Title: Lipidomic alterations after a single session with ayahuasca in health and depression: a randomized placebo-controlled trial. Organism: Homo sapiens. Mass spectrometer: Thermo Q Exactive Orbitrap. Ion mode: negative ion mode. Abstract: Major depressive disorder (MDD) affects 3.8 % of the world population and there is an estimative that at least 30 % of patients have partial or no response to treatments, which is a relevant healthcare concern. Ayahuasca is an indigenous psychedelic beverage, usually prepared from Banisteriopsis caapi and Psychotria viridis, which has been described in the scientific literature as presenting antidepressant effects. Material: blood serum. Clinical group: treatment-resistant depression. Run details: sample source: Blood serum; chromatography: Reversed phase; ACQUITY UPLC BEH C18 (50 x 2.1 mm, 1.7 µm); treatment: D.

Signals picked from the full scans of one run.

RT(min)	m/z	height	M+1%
10.94	748.7264	2.2e5	-
10.95	457.9991	2.6e5	-
10.95	764.5240	2.3e5	-
10.95	225.1132	2.2e5	-
10.95	264.1608	1.9e5	-
10.96	529.4635	3.6e5	-
10.96	759.4038	3.3e5	75
10.96	198.9756	2.2e5	-
10.96	135.0452	2.2e5	-
10.97	610.3882	4.3e5	-
10.97	747.7236	3.5e5	-
10.97	150.0019	2.5e5	-
10.97	345.2285	2.4e5	-
10.97	389.2186	2.3e5	-
10.97	173.0044	2.2e5	-
10.97	489.2703	2.0e5	-
10.98	168.9142	2.5e5	-
10.98	520.2423	2.2e5	-
10.98	313.2385	2.2e5	-
10.98	487.2910	2.0e5	-
11.00	952.8291	2.7e5	-
11.00	510.9188	2.4e5	-
11.00	298.2471	2.0e5	-
11.01	257.0521	2.8e5	-
11.01	312.9731	1.9e5	-
11.01	401.1817	1.8e5	-
11.02	469.0294	3.8e5	-
11.02	144.1110	2.6e5	-
11.02	199.0528	2.2e5	-
11.02	345.1921	2.0e5	-
11.02	689.6821	1.9e5	-
11.02	217.0171	1.9e5	-
11.03	549.3652	2.5e5	-
11.03	549.5255	2.5e5	-
11.03	747.5164	2.4e5	-
11.04	289.1659	4.3e5	-
11.04	255.1240	2.8e5	-
11.04	473.2780	2.7e5	-
11.04	603.2512	2.3e5	-
11.04	416.9421	2.0e5	-
